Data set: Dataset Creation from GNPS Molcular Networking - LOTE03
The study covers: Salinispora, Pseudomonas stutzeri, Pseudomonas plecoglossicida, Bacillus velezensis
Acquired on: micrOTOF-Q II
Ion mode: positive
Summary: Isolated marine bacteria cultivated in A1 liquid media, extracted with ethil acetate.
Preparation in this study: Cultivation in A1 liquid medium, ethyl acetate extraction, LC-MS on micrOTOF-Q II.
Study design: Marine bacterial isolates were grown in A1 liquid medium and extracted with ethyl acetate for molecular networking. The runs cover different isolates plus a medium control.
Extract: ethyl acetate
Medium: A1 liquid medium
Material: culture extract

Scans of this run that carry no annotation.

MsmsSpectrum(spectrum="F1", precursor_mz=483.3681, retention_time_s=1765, mzs=np.array([105.0649,121.0583,291.2289,335.2542,343.2133,469.3632,480.5461,481.3062,481.4111,481.5350]), intensities=np.array([0.230,0.303,1.000,0.521,0.307,0.222,0.227,0.313,0.203,0.370]))

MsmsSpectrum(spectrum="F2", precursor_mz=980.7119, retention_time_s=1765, mzs=np.array([262.2662,309.1880,376.8574,475.2719,656.5485,657.4957,858.5553,963.6650,964.6880,980.7053]), intensities=np.array([0.088,0.073,0.067,0.067,0.073,0.073,0.073,0.106,0.171,1.000]))

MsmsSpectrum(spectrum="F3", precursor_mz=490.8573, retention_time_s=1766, mzs=np.array([97.0598,101.0667,107.0835,291.2302,304.2292,455.3400,472.3821,473.3594,475.3219,488.3948]), intensities=np.array([0.844,1.000,0.954,0.844,0.853,0.652,0.881,0.734,0.679,0.853]))

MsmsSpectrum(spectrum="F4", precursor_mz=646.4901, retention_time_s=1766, mzs=np.array([291.2324,311.1852,349.2607,355.2140,437.3173,495.3644,496.3569,629.4481,643.4382,644.4641]), intensities=np.array([0.649,0.642,0.249,0.461,0.475,0.483,0.281,1.000,0.301,0.611]))

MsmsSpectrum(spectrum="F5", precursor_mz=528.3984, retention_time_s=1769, mzs=np.array([105.0649,291.2310,292.2349,311.1820,327.2018,335.2449,437.3196,513.3903,526.5158,528.3994]), intensities=np.array([0.147,1.000,0.195,0.412,0.191,0.175,0.251,0.140,0.418,0.686]))

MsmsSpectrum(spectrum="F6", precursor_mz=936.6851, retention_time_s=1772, mzs=np.array([125.1338,329.2657,338.2198,354.2086,364.1358,465.3384,609.5417,921.6093,923.5503,930.5129]), intensities=np.array([0.575,0.655,0.598,0.575,0.609,0.712,0.598,1.000,0.621,0.621]))

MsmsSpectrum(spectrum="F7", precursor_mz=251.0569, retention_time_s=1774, mzs=np.array([98.9794,104.0452,110.1360,136.0805,152.0407,153.0609]), intensities=np.array([0.852,0.482,0.185,0.556,0.648,1.000]))

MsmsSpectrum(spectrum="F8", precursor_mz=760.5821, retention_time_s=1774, mzs=np.array([329.2667,503.2875,547.3370,548.3208,743.5612,744.5477,745.5588,757.4708,758.5355,760.5801]), intensities=np.array([0.037,0.031,0.250,0.057,0.131,0.077,0.047,0.050,0.037,1.000]))

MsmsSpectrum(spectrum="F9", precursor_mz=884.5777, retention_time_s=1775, mzs=np.array([297.3177,306.8435,337.1280,364.1335,431.1937,461.3278,497.4387,603.3557,869.5211,884.5869]), intensities=np.array([0.231,0.231,0.236,1.000,0.227,0.398,0.255,0.231,0.315,0.338]))

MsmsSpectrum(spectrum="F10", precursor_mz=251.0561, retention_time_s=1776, mzs=np.array([95.0576,103.0475,105.0656,109.0670,110.1179,113.0487,152.0623,169.0576,215.0137,234.0354]), intensities=np.array([0.595,0.452,0.405,0.381,0.524,0.452,1.000,0.595,0.488,0.393]))

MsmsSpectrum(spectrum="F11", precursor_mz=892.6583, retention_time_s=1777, mzs=np.array([111.1033,423.3135,517.5467,518.5394,535.5369,536.5352,679.5763,697.5901,877.6306,878.6216]), intensities=np.array([0.171,0.233,0.208,0.180,1.000,0.771,0.256,0.293,0.268,0.259]))

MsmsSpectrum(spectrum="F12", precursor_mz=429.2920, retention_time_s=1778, mzs=np.array([105.0660,119.0844,121.0860,273.2257,291.2410,381.3076,382.3095,411.3414,427.3156,429.2917]), intensities=np.array([0.137,0.082,0.024,0.027,0.053,0.077,0.058,0.022,0.728,1.000]))

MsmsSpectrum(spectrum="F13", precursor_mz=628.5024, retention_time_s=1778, mzs=np.array([121.0642,335.2553,355.2119,415.2521,416.2559,481.3507,489.3039,539.3883,615.4456,628.5007]), intensities=np.array([0.121,0.164,1.000,0.837,0.181,0.457,0.200,0.141,0.642,0.353]))

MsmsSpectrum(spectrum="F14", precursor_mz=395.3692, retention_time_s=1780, mzs=np.array([95.0786,105.0651,107.0764,109.1033,115.0500,117.0671,131.0809,289.2724,301.2905,395.3648]), intensities=np.array([0.048,0.119,0.043,0.035,0.032,0.054,0.034,0.029,0.036,1.000]))

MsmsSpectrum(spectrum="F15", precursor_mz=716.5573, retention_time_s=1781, mzs=np.array([353.2081,397.2382,503.3034,504.3093,575.4984,576.5035,577.5096,699.5182,700.5259,716.5497]), intensities=np.array([0.031,0.030,0.418,0.109,0.318,0.142,0.061,0.158,0.089,1.000]))

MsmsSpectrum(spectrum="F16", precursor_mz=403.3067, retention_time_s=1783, mzs=np.array([101.0480,105.0723,121.0991,131.0892,138.9978,283.2688,357.2401,362.2101,363.1446,401.2924]), intensities=np.array([1.000,0.909,0.511,0.523,0.511,0.477,0.511,0.488,0.613,0.500]))

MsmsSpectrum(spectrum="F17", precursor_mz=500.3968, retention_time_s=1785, mzs=np.array([91.0484,105.0665,107.0549,121.0630,261.2188,291.2321,292.2341,305.2465,349.2735,483.3692]), intensities=np.array([0.055,0.079,0.048,0.111,0.053,1.000,0.202,0.070,0.083,0.081]))

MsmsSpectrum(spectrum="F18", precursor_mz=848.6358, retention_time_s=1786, mzs=np.array([285.2663,329.2828,367.2567,425.2751,525.3804,831.5687,832.6151,833.5842,834.5854,848.6466]), intensities=np.array([0.099,0.125,0.099,0.160,0.135,0.120,0.621,0.468,0.123,1.000]))

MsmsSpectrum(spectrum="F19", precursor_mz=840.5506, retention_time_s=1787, mzs=np.array([145.0959,163.0855,164.0831,276.2357,342.3350,451.3994,489.3991,680.5660,681.6169,840.5439]), intensities=np.array([0.048,0.052,0.066,0.047,0.062,0.057,0.067,0.048,0.109,1.000]))

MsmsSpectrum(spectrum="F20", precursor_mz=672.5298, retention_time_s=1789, mzs=np.array([291.2395,399.2272,459.2793,460.2813,461.2901,525.3709,655.4943,656.4994,659.4682,672.5262]), intensities=np.array([0.051,0.051,0.930,0.194,0.044,0.068,0.340,0.181,0.088,1.000]))

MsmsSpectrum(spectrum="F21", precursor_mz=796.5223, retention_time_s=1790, mzs=np.array([91.0481,163.0762,251.0483,291.2419,292.2362,391.2024,392.2105,409.3299,779.4915,796.5201]), intensities=np.array([0.036,0.075,0.048,0.040,0.023,0.182,0.052,0.022,0.034,1.000]))

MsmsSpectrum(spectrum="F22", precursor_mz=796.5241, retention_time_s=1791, mzs=np.array([91.0466,119.0816,121.0606,163.0729,251.0457,291.2321,296.1566,391.2054,779.4833,796.5165]), intensities=np.array([0.037,0.021,0.025,0.043,0.041,0.030,0.018,0.126,0.020,1.000]))

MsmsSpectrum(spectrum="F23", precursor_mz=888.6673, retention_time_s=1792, mzs=np.array([101.0582,149.0976,342.7666,500.4158,501.3928,709.6432,815.5840,822.8632,873.4952,873.6948]), intensities=np.array([0.531,0.389,0.389,1.000,0.805,0.398,0.434,0.398,0.381,0.381]))

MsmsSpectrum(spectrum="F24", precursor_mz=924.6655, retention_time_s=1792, mzs=np.array([107.0778,133.0991,312.3214,387.2309,468.4185,536.4706,537.5057,657.4753,862.9982,908.6226]), intensities=np.array([0.296,0.338,0.303,0.542,0.317,1.000,0.493,0.310,0.359,0.317]))

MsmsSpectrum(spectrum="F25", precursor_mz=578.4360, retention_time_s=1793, mzs=np.array([117.0888,291.2224,349.2596,360.1281,367.2687,407.2931,465.3438,478.1430,575.3646,576.5640]), intensities=np.array([1.000,0.738,0.997,0.453,0.522,0.709,0.665,0.668,0.453,0.643]))

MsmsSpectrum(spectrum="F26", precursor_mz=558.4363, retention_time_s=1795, mzs=np.array([267.1566,291.2296,305.2458,325.2019,345.2720,349.2700,350.2723,541.4054,542.4045,556.4158]), intensities=np.array([0.234,0.600,0.674,0.428,0.181,0.860,0.259,1.000,0.212,0.172]))

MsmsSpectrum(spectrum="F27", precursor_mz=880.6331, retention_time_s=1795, mzs=np.array([123.0628,279.1340,291.2650,292.2426,482.3232,564.2794,613.4219,614.4690,635.4127,865.5616]), intensities=np.array([0.662,0.691,0.956,0.838,0.706,0.662,0.868,0.838,0.735,1.000]))

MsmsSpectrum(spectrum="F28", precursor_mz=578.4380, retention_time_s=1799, mzs=np.array([117.0903,291.2131,349.2516,367.2612,407.3032,425.3253,465.3308,523.3766,576.4124,576.5370]), intensities=np.array([0.958,0.637,0.739,0.299,1.000,0.305,0.648,0.409,0.327,0.345]))

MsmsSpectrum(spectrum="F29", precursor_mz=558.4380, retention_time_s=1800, mzs=np.array([120.0428,261.2165,291.2246,301.2500,305.2475,325.2026,349.2736,541.4053,542.4048,558.4428]), intensities=np.array([0.212,0.346,0.401,0.207,0.596,0.362,0.644,1.000,0.275,0.282]))

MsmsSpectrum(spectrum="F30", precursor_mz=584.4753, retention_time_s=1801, mzs=np.array([291.2273,311.1888,327.2051,371.2280,372.2270,437.3308,567.4442,568.4445,571.4170,584.4732]), intensities=np.array([0.137,0.122,0.042,1.000,0.116,0.075,0.117,0.093,0.056,0.178]))

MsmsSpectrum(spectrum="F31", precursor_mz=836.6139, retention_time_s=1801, mzs=np.array([261.2202,291.2245,305.2578,569.4106,570.3989,627.4367,628.4382,820.6078,821.5743,836.6171]), intensities=np.array([0.111,0.157,0.141,0.230,0.313,0.102,0.184,0.147,0.096,1.000]))

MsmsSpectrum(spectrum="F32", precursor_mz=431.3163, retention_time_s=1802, mzs=np.array([130.0605,267.2518,274.0602,293.1887,307.2499,365.2951,379.2887,394.3342,413.3259,429.3359]), intensities=np.array([0.354,0.374,0.340,0.345,0.398,0.325,0.689,0.345,1.000,0.718]))

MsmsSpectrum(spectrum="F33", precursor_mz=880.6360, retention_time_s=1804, mzs=np.array([121.0623,291.2500,305.2471,423.2956,456.3596,488.2634,613.4714,615.4222,672.4803,880.6310]), intensities=np.array([0.744,0.796,1.000,0.651,0.691,0.441,0.441,0.835,0.796,0.612]))

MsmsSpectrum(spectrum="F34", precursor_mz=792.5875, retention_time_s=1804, mzs=np.array([305.2419,525.3741,583.4153,603.5368,604.5363,605.5453,606.5483,775.5446,776.5439,792.5840]), intensities=np.array([0.100,0.097,0.115,0.446,0.354,0.523,0.176,0.128,0.082,1.000]))

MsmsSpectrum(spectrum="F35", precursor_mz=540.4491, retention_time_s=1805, mzs=np.array([133.0855,283.1759,291.2281,311.1792,327.2018,328.2043,335.2578,523.4212,527.3973,538.5838]), intensities=np.array([0.057,0.048,0.070,0.062,1.000,0.153,0.156,0.093,0.065,0.089]))

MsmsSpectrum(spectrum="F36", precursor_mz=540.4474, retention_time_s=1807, mzs=np.array([133.0860,283.1767,291.2304,327.2019,328.2049,335.2557,523.4127,527.3902,538.5735,540.4461]), intensities=np.array([0.048,0.073,0.065,1.000,0.199,0.104,0.099,0.048,0.117,0.061]))

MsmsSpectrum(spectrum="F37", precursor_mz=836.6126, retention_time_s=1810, mzs=np.array([121.0677,291.2299,569.4041,570.3973,627.4506,628.4697,819.5930,820.5863,821.5723,836.6091]), intensities=np.array([0.058,0.103,0.217,0.236,0.077,0.059,0.063,0.183,0.085,1.000]))

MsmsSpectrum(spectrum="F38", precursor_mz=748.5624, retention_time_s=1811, mzs=np.array([261.2178,399.2322,481.3506,539.3875,540.3987,615.4135,731.5293,732.5389,746.5372,748.5544]), intensities=np.array([0.057,0.071,0.135,0.165,0.077,0.095,0.146,0.095,0.110,1.000]))

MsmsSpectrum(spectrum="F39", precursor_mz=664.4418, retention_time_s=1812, mzs=np.array([91.0475,119.0793,121.0645,163.0783,291.2256,295.1546,309.2767,310.2765,647.4175,664.4395]), intensities=np.array([0.076,0.029,0.026,0.041,0.067,0.032,0.343,0.093,0.033,1.000]))

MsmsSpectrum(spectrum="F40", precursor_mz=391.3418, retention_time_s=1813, mzs=np.array([95.0500,105.0747,121.0283,125.0951,251.0566,252.0622,269.2424,355.2768,374.2972,389.2725]), intensities=np.array([0.311,0.301,0.235,0.209,0.515,0.214,1.000,0.367,0.214,0.434]))

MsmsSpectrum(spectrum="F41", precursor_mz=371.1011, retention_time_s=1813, mzs=np.array([106.0831,129.0397,268.9795,286.0096,324.3204,355.0684,356.0630,368.4094,369.2990,369.4162]), intensities=np.array([0.291,0.171,0.224,0.317,0.267,0.757,0.288,0.195,0.755,1.000]))

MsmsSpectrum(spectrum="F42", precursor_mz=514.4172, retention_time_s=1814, mzs=np.array([105.0631,120.0424,305.2453,306.2475,363.2895,371.2424,497.3739,498.3849,512.3962,514.4140]), intensities=np.array([0.066,0.074,1.000,0.161,0.082,0.078,0.238,0.077,0.054,0.085]))

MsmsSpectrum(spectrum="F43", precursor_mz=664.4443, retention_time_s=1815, mzs=np.array([91.0493,163.0768,291.2271,295.1521,309.2742,310.2765,335.2623,521.2719,647.4281,664.4402]), intensities=np.array([0.067,0.079,0.050,0.025,0.112,0.020,0.030,0.022,0.023,1.000]))

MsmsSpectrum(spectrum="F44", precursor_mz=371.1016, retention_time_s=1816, mzs=np.array([106.0791,283.2602,285.0115,324.3218,335.2898,354.2919,355.0691,368.4242,369.2914,369.4203]), intensities=np.array([0.229,0.481,0.285,0.294,0.269,0.208,0.208,0.308,0.796,1.000]))

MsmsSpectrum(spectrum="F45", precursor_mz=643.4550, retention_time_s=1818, mzs=np.array([121.0624,291.2314,309.2778,311.1854,331.2628,349.2722,355.2107,437.3242,495.3670,629.4607]), intensities=np.array([0.275,0.499,0.341,0.935,0.317,0.316,0.569,0.616,0.690,1.000]))

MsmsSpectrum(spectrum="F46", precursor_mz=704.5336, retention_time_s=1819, mzs=np.array([311.1865,349.2694,355.2150,437.3321,495.3725,496.3749,687.4981,688.4969,702.5046,704.5291]), intensities=np.array([0.107,0.133,0.234,0.086,0.291,0.098,0.276,0.107,0.212,1.000]))

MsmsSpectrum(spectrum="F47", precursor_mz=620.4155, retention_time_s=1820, mzs=np.array([91.0432,133.0988,163.0749,291.2260,295.1542,309.2765,310.2811,477.2544,603.3853,620.4116]), intensities=np.array([0.054,0.037,0.073,0.081,0.042,0.292,0.090,0.069,0.038,1.000]))

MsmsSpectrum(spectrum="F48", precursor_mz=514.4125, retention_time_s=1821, mzs=np.array([261.2135,281.1724,305.2476,306.2497,319.2681,363.2920,371.2391,441.3158,497.3833,498.3886]), intensities=np.array([0.031,0.050,1.000,0.155,0.036,0.058,0.042,0.034,0.149,0.039]))

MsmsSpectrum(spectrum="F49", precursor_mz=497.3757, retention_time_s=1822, mzs=np.array([105.0660,107.0466,270.3132,283.1758,291.2322,349.2755,443.3481,483.3685,494.5629,495.5676]), intensities=np.array([0.088,0.067,0.059,0.056,0.599,0.057,0.090,0.056,1.000,0.931]))

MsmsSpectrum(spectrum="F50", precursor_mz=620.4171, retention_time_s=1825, mzs=np.array([91.0482,121.0659,163.0766,291.2331,295.1604,309.2794,310.2828,335.2614,477.2438,620.4144]), intensities=np.array([0.107,0.038,0.112,0.087,0.042,0.322,0.079,0.049,0.054,1.000]))

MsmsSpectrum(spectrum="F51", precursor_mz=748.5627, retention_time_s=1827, mzs=np.array([305.2477,355.2119,399.2342,481.3511,482.3485,539.3914,540.3947,731.5281,732.5341,748.5575]), intensities=np.array([0.063,0.109,0.071,0.162,0.051,0.159,0.072,0.151,0.091,1.000]))

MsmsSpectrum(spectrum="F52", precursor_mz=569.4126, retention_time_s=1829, mzs=np.array([115.0662,301.2599,309.1932,337.2999,371.2276,550.5601,553.4481,566.6364,567.4538,567.6157]), intensities=np.array([0.189,0.143,0.203,0.152,1.000,0.165,0.166,0.290,0.181,0.583]))

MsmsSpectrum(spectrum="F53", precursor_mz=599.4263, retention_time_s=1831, mzs=np.array([121.0641,133.0836,291.2314,305.2472,309.2772,311.1850,325.1990,335.2569,451.3405,585.4334]), intensities=np.array([0.273,0.263,0.240,0.764,0.561,0.977,0.320,0.411,0.490,1.000]))

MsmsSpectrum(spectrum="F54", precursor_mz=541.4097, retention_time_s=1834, mzs=np.array([101.0607,291.2273,327.1997,328.2145,329.3130,335.2524,523.4207,524.4167,538.5764,539.4431]), intensities=np.array([0.269,0.394,1.000,0.178,0.218,0.306,0.919,0.492,0.278,0.249]))

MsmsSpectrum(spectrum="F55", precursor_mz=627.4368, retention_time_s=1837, mzs=np.array([291.2144,313.3199,393.3582,394.3452,411.3603,415.2659,429.3688,447.3871,624.4052,625.3868]), intensities=np.array([0.287,0.278,0.438,0.241,1.000,0.408,0.452,0.354,0.331,0.487]))

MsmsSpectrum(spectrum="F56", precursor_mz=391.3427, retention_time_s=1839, mzs=np.array([125.1580,276.1474,331.2596,347.2571,359.2677,370.0974,373.2283,375.3108,389.2522,389.3624]), intensities=np.array([0.453,0.680,0.397,0.463,0.453,0.397,0.481,0.397,1.000,0.595]))

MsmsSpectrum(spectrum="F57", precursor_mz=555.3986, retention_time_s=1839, mzs=np.array([121.0628,133.0837,281.1730,291.2319,292.2361,305.2474,309.2770,310.2823,349.2742,541.4078]), intensities=np.array([0.079,0.054,0.120,1.000,0.046,0.101,0.392,0.098,0.223,0.265]))

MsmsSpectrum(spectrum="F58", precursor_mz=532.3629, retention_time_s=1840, mzs=np.array([91.0483,163.0751,271.1446,291.2314,309.2763,389.1960,489.3988,529.4299,530.4299,532.3582]), intensities=np.array([1.000,0.473,0.195,0.666,0.328,0.433,0.188,0.215,0.216,0.820]))

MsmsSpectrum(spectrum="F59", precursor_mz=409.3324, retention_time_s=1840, mzs=np.array([133.0831,195.1252,261.2155,285.2704,286.2768,347.3201,391.3386,392.3462,393.3545,409.3273]), intensities=np.array([0.070,0.033,0.024,0.075,0.033,0.046,1.000,0.296,0.031,0.968]))

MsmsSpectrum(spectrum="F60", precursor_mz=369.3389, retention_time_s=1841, mzs=np.array([97.1015,101.0480,105.0641,263.2390,281.2483,299.2566,300.2587,335.2772,367.1937,367.2972]), intensities=np.array([0.408,0.466,0.523,0.425,0.626,1.000,0.500,0.747,0.529,0.471]))

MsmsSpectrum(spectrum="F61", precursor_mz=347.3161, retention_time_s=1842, mzs=np.array([107.0826,111.0367,121.0870,147.0213,150.0538,274.2545,313.2766,328.2556,329.2567,345.2184]), intensities=np.array([0.387,0.396,0.432,0.424,0.496,0.469,0.396,0.523,1.000,0.712]))

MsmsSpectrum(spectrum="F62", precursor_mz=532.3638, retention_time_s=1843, mzs=np.array([91.0482,92.0527,163.0763,271.1584,291.2318,309.2773,310.2853,389.2008,529.4335,532.3594]), intensities=np.array([0.621,0.079,0.250,0.114,0.199,1.000,0.129,0.208,0.091,0.298]))

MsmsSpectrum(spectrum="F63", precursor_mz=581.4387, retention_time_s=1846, mzs=np.array([107.0797,120.0409,150.0492,427.3580,445.3646,446.3713,564.4052,565.4094,578.4280,579.3887]), intensities=np.array([0.228,0.587,0.177,0.323,1.000,0.275,0.687,0.326,0.171,0.850]))

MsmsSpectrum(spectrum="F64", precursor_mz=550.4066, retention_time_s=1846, mzs=np.array([283.2651,284.2607,295.2841,381.1979,491.3051,503.4027,505.4441,547.3525,547.4724,548.4490]), intensities=np.array([1.000,0.183,0.106,0.224,0.200,0.128,0.138,0.129,0.186,0.182]))

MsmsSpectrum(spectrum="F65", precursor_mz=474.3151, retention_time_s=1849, mzs=np.array([291.2320,306.1174,362.1877,363.1896,418.2523,419.2480,420.3694,456.3802,457.3813,472.3438]), intensities=np.array([0.056,0.143,1.000,0.188,0.895,0.210,0.065,0.339,0.121,0.087]))

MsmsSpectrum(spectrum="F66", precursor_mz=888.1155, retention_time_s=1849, mzs=np.array([283.2567,357.3203,409.3277,412.3286,413.2563,457.2982,458.3809,525.3919,727.6516,728.6513]), intensities=np.array([1.000,0.462,0.593,0.689,0.338,0.386,0.331,0.379,0.345,0.372]))

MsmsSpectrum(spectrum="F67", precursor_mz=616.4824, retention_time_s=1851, mzs=np.array([261.2183,291.2286,305.2407,325.2072,349.2717,350.2711,465.3586,599.4473,600.4454,616.4785]), intensities=np.array([0.273,0.299,0.337,0.439,0.518,0.208,0.360,0.876,0.422,1.000]))

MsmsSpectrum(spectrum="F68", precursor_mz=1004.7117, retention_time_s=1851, mzs=np.array([133.0848,309.2784,310.2802,311.2924,987.6873,1004.7079]), intensities=np.array([0.033,1.000,0.266,0.044,0.031,0.554]))

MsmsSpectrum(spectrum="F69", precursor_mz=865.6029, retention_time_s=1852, mzs=np.array([124.8320,313.3079,356.1835,357.3401,375.1192,409.3196,457.3259,617.3501,849.6086,851.4592]), intensities=np.array([0.574,0.446,0.399,1.000,0.318,0.507,0.487,0.324,0.507,0.365]))

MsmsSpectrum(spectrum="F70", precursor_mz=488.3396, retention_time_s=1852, mzs=np.array([91.0485,121.0584,163.0883,345.1651,362.1924,418.2457,453.3617,474.3049,485.3722,486.3762]), intensities=np.array([1.000,0.136,0.223,0.390,0.422,0.769,0.151,0.819,0.123,0.281]))

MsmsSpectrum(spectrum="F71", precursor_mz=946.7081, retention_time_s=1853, mzs=np.array([131.0743,291.1594,301.0928,423.3812,469.3418,474.4760,494.3634,500.3416,501.3724,931.7053]), intensities=np.array([1.000,0.469,0.469,0.459,0.449,0.449,0.510,0.561,0.623,0.521]))

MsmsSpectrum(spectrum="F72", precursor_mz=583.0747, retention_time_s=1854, mzs=np.array([117.0878,133.0895,265.1612,309.1891,313.3094,357.3306,371.2349,431.3526,580.5553,581.4135]), intensities=np.array([0.297,0.256,0.239,0.293,0.278,0.349,0.675,0.290,0.253,1.000]))

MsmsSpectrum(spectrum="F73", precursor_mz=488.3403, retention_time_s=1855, mzs=np.array([91.0488,92.0496,163.0772,309.2807,345.1729,418.2402,453.3606,469.3411,474.3069,486.3864]), intensities=np.array([1.000,0.191,0.398,0.282,0.235,0.247,0.201,0.241,0.180,0.239]))

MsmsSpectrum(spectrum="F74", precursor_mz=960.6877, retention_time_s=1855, mzs=np.array([95.0786,133.0817,309.2802,310.2799,311.2909,335.2850,354.3006,944.6474,945.6578,960.6758]), intensities=np.array([0.028,0.036,1.000,0.837,0.118,0.033,0.029,0.091,0.041,0.181]))

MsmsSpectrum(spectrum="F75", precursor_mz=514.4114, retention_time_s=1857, mzs=np.array([107.0509,121.0635,281.1754,305.2469,306.2502,315.1796,357.2268,363.2874,371.2439,497.3828]), intensities=np.array([0.036,0.037,0.038,1.000,0.197,0.054,0.037,0.050,0.200,0.083]))

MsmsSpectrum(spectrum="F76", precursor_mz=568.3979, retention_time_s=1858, mzs=np.array([133.0850,284.2966,309.1827,313.2949,357.3333,371.2284,550.5517,551.5601,565.4149,566.6189]), intensities=np.array([0.591,0.292,0.225,0.381,0.357,0.524,0.746,0.208,0.300,1.000]))

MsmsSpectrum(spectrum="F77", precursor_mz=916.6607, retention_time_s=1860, mzs=np.array([291.2487,309.2730,310.2825,311.2867,312.2981,398.2480,486.3740,511.2790,901.6432,902.6379]), intensities=np.array([0.083,0.785,1.000,0.290,0.131,0.072,0.072,0.085,0.207,0.083]))

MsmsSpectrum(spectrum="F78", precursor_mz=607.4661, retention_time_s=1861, mzs=np.array([117.0874,283.2571,291.2190,292.2181,349.2588,355.0675,407.2997,425.2994,465.3449,523.3793]), intensities=np.array([0.856,0.938,0.828,0.204,0.593,1.000,0.812,0.259,0.403,0.269]))

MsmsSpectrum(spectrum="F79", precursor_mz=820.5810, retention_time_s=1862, mzs=np.array([133.0938,143.1096,313.3130,341.7752,343.2804,357.3319,813.0662,813.5626,814.0702,820.5798]), intensities=np.array([0.133,0.216,0.131,0.171,0.137,0.133,0.256,0.170,0.156,1.000]))

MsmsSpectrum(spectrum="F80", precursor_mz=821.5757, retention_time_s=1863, mzs=np.array([117.0857,133.0870,313.3042,343.2730,357.3345,364.2745,386.3049,813.5671,814.0590,821.5758]), intensities=np.array([0.107,0.180,0.231,0.178,0.271,0.118,0.141,0.366,0.225,1.000]))

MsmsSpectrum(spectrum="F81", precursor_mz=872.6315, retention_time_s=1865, mzs=np.array([291.2269,300.2386,309.2760,310.2823,311.2809,344.2826,383.3480,856.6021,857.5896,872.6434]), intensities=np.array([0.037,0.032,1.000,0.980,0.138,0.043,0.034,0.047,0.071,0.033]))

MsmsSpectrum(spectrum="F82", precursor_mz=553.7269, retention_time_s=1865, mzs=np.array([95.0759,133.0807,141.0882,291.2373,309.1923,313.3114,335.2554,537.4277,550.6220,551.4286]), intensities=np.array([0.307,0.312,0.289,0.540,0.290,0.355,0.273,0.327,0.465,1.000]))

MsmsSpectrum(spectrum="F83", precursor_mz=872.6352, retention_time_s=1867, mzs=np.array([309.2775,310.0438,310.2838,311.2804,324.2962,476.1342,531.6019,856.6078,857.6395,872.6226]), intensities=np.array([1.000,0.038,0.755,0.161,0.037,0.034,0.041,0.120,0.108,0.044]))

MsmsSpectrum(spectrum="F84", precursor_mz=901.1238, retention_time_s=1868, mzs=np.array([289.2042,343.2736,349.1947,409.3395,424.3131,441.3102,515.4367,621.5167,731.4821,887.6377]), intensities=np.array([0.730,0.603,0.603,0.651,0.825,0.714,0.619,1.000,0.683,0.683]))

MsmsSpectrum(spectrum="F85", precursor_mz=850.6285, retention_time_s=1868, mzs=np.array([121.0575,274.1843,291.2391,292.2416,411.3281,525.3760,526.3765,584.4402,834.5798,850.6309]), intensities=np.array([0.271,0.228,0.339,0.345,0.214,0.353,0.612,0.234,0.345,1.000]))

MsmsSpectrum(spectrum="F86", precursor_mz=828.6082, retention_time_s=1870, mzs=np.array([309.2797,310.2803,311.2787,811.5876,812.5795,813.6013,828.6025]), intensities=np.array([1.000,0.537,0.071,0.076,0.123,0.040,0.421]))

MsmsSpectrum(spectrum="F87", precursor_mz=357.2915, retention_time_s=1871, mzs=np.array([120.0478,321.2614,322.2957,338.2025,339.2052,340.2321,341.2229,342.2754,355.2666,357.2897]), intensities=np.array([0.009,0.008,0.012,0.025,0.012,0.015,0.008,0.158,0.023,1.000]))

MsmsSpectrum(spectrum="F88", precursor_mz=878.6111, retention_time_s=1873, mzs=np.array([133.0845,160.0854,309.1933,324.2659,339.3195,348.7120,383.3759,521.5101,538.5024,864.6332]), intensities=np.array([1.000,0.368,0.611,0.347,0.347,0.403,0.583,0.514,0.431,0.382]))

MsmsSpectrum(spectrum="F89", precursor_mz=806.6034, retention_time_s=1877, mzs=np.array([291.2249,305.2483,355.2099,481.3601,482.3512,539.4023,540.3867,789.5662,790.5696,806.6008]), intensities=np.array([0.066,0.087,0.097,0.188,0.073,0.128,0.091,0.122,0.126,1.000]))

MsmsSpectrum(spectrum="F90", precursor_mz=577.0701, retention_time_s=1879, mzs=np.array([111.1096,283.2530,284.2772,291.2310,306.2592,309.1890,339.3355,340.3251,574.5096,575.3995]), intensities=np.array([0.370,0.836,0.460,0.400,0.415,0.487,0.630,0.361,0.615,1.000]))

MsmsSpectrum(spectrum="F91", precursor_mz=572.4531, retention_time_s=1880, mzs=np.array([101.0574,281.1705,283.2650,305.2454,306.2517,363.2925,371.2309,555.4263,556.4237,572.4608]), intensities=np.array([0.097,0.147,0.089,1.000,0.237,0.109,0.067,0.205,0.116,0.101]))

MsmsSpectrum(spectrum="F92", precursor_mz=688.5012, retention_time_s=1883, mzs=np.array([121.0645,143.1063,291.2290,335.2503,459.2734,549.4833,669.5165,671.4829,686.5279,688.4979]), intensities=np.array([0.016,0.119,0.029,0.016,0.020,0.019,0.017,0.017,0.063,1.000]))

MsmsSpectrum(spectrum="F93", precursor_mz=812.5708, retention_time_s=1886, mzs=np.array([109.1011,133.0833,339.3204,377.2943,384.3523,431.3024,804.0551,804.5626,805.0596,812.5747]), intensities=np.array([0.139,0.204,0.174,0.135,0.156,0.127,0.175,0.543,0.272,1.000]))

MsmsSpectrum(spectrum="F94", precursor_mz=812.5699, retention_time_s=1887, mzs=np.array([109.0961,133.0853,339.3285,355.2894,383.3480,399.3116,804.0476,804.5517,805.0529,812.5749]), intensities=np.array([0.126,0.376,0.251,0.109,0.205,0.133,0.196,0.448,0.244,1.000]))

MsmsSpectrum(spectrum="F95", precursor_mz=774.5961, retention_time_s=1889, mzs=np.array([109.0934,309.1936,341.3300,353.2281,441.2724,547.3445,757.5611,758.5649,759.5477,774.5937]), intensities=np.array([0.053,0.060,0.045,0.042,0.040,0.064,0.245,0.152,0.056,1.000]))

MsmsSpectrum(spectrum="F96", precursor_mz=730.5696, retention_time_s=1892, mzs=np.array([117.0893,133.0831,313.3104,341.7699,357.3375,503.3004,713.5388,714.5435,725.0048,730.5650]), intensities=np.array([0.055,0.081,0.080,0.048,0.052,0.055,0.296,0.128,0.074,1.000]))

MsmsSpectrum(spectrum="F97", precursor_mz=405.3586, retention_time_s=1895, mzs=np.array([109.0932,129.0048,263.2216,283.2665,291.2242,348.2397,363.2721,373.3228,385.2790,403.3475]), intensities=np.array([0.097,0.104,0.164,1.000,0.205,0.089,0.164,0.188,0.132,0.140]))

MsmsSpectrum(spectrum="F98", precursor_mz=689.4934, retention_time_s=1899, mzs=np.array([133.0830,309.1902,313.3101,341.7712,357.3322,363.7869,680.9772,681.4788,687.5443,689.4880]), intensities=np.array([0.492,0.218,0.611,0.334,0.427,0.238,0.543,0.380,0.216,1.000]))

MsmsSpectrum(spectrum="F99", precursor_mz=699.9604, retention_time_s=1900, mzs=np.array([262.1295,309.2722,310.2755,313.3017,315.2870,341.3368,357.3322,680.4784,697.5234,699.9516]), intensities=np.array([0.536,0.809,0.509,0.630,0.420,0.561,0.426,0.404,0.708,1.000]))

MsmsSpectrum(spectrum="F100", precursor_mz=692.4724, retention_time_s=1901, mzs=np.array([117.0883,133.0840,313.3079,357.3351,680.9710,681.4848,689.4926,689.9924,690.4975,692.4675]), intensities=np.array([0.286,0.562,0.582,0.481,0.252,0.600,0.466,1.000,0.518,0.522]))

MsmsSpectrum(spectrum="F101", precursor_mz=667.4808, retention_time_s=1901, mzs=np.array([117.0896,133.0845,309.1912,313.3070,341.7794,353.2182,357.3371,658.9667,659.4696,667.4789]), intensities=np.array([0.408,0.965,0.387,1.000,0.392,0.388,0.739,0.646,0.586,0.914]))

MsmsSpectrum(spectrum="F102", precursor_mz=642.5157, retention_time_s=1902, mzs=np.array([143.1041,299.2916,309.1895,343.3193,415.2544,416.2504,625.4851,626.4862,627.4830,642.5122]), intensities=np.array([0.078,0.114,0.065,0.109,0.258,0.089,0.818,0.349,0.077,1.000]))

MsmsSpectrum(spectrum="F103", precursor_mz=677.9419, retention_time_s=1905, mzs=np.array([284.1412,313.3123,349.2647,358.3381,658.5027,661.4401,663.4808,674.4976,675.5182,677.9422]), intensities=np.array([0.410,0.292,0.535,0.287,0.480,0.376,0.439,0.284,1.000,0.328]))

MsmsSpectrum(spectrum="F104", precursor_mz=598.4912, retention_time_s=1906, mzs=np.array([143.1052,291.2354,299.2953,343.3204,371.2295,372.2374,581.4619,582.4620,583.4571,598.4901]), intensities=np.array([0.123,0.093,0.191,0.169,0.413,0.092,1.000,0.401,0.131,0.504]))

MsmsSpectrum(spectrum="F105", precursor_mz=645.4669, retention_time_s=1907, mzs=np.array([133.0836,265.1689,309.1963,313.3083,353.2187,357.3380,397.2472,636.9495,637.4565,645.4709]), intensities=np.array([0.656,0.316,0.333,1.000,0.383,0.552,0.377,0.493,0.326,0.537]))

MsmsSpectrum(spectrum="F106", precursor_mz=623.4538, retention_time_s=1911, mzs=np.array([117.0892,133.0834,265.1629,309.1921,313.3102,341.7792,353.2194,357.3359,397.2474,621.4338]), intensities=np.array([0.312,0.778,0.377,0.615,1.000,0.309,0.443,0.958,0.363,0.528]))

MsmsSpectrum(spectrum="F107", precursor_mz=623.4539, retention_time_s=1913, mzs=np.array([133.0864,265.1656,309.1878,313.3101,341.7729,353.2179,357.3372,358.3362,397.2419,614.9429]), intensities=np.array([0.341,0.492,0.612,1.000,0.262,0.467,0.625,0.268,0.269,0.272]))

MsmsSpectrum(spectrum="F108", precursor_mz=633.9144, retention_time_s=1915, mzs=np.array([117.0842,291.2226,305.2604,311.3090,349.2554,357.3327,369.3771,407.3052,465.3419,619.5529]), intensities=np.array([0.603,0.904,0.657,0.797,0.876,0.471,0.729,1.000,0.475,0.507]))

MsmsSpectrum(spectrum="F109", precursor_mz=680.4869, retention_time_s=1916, mzs=np.array([133.0846,265.1615,309.1939,339.3264,383.3488,546.8402,671.9731,672.4729,672.9844,680.4833]), intensities=np.array([0.793,0.284,0.367,0.569,0.423,0.346,0.613,0.676,0.326,1.000]))

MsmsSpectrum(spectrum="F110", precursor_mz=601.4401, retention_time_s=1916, mzs=np.array([117.0884,133.0841,143.1052,265.1608,283.1775,309.1894,313.3108,353.2175,357.3315,397.2510]), intensities=np.array([0.228,0.807,0.248,0.265,0.230,0.521,1.000,0.467,0.558,0.352]))

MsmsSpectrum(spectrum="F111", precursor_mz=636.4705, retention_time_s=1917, mzs=np.array([117.0879,283.2603,291.2175,297.2780,311.3021,349.2577,369.3724,407.2934,465.3297,619.5397]), intensities=np.array([0.325,0.290,0.420,1.000,0.444,0.520,0.327,0.412,0.214,0.214]))

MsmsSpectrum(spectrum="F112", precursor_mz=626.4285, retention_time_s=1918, mzs=np.array([133.0843,285.0055,297.0813,299.0619,355.0713,356.0710,371.1012,372.1017,429.0898,445.1209]), intensities=np.array([0.130,0.169,0.141,0.219,0.667,0.224,1.000,0.273,0.217,0.197]))

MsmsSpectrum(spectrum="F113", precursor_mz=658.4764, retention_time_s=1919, mzs=np.array([109.0980,117.0884,133.0866,291.2118,339.3253,376.7898,383.3555,459.2772,656.5221,658.4830]), intensities=np.array([0.412,0.665,0.844,0.449,0.882,0.439,0.850,0.472,0.468,1.000]))

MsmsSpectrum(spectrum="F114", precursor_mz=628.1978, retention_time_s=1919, mzs=np.array([285.0119,299.0628,355.0699,356.0688,357.0674,371.1023,372.1003,373.0979,429.0894,445.1227]), intensities=np.array([0.167,0.298,0.829,0.302,0.160,1.000,0.402,0.248,0.186,0.195]))

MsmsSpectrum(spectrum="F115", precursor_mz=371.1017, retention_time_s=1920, mzs=np.array([109.1033,283.2549,310.1003,320.2008,339.2218,352.2491,355.0531,356.0813,369.2573,369.4236]), intensities=np.array([0.110,0.113,0.104,0.101,0.186,0.169,0.299,0.099,0.437,1.000]))

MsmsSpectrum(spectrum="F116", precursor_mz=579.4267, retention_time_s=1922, mzs=np.array([117.0878,133.0854,265.1655,309.1857,313.3071,327.2017,353.2156,357.3344,397.2420,547.3366]), intensities=np.array([0.303,1.000,0.300,0.411,0.750,0.274,0.446,0.600,0.265,0.264]))

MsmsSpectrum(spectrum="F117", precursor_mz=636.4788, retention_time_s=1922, mzs=np.array([115.0730,117.0870,283.2587,291.2160,311.3022,349.2616,407.3034,408.3087,465.3421,523.3809]), intensities=np.array([0.250,0.947,0.262,1.000,0.604,0.795,0.892,0.379,0.642,0.407]))

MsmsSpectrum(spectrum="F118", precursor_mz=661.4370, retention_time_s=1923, mzs=np.array([111.1117,117.0905,133.0837,309.1896,339.3234,383.3477,650.4540,658.4822,658.9720,659.4859]), intensities=np.array([0.314,0.354,1.000,0.343,0.812,0.476,0.560,0.336,0.466,0.383]))
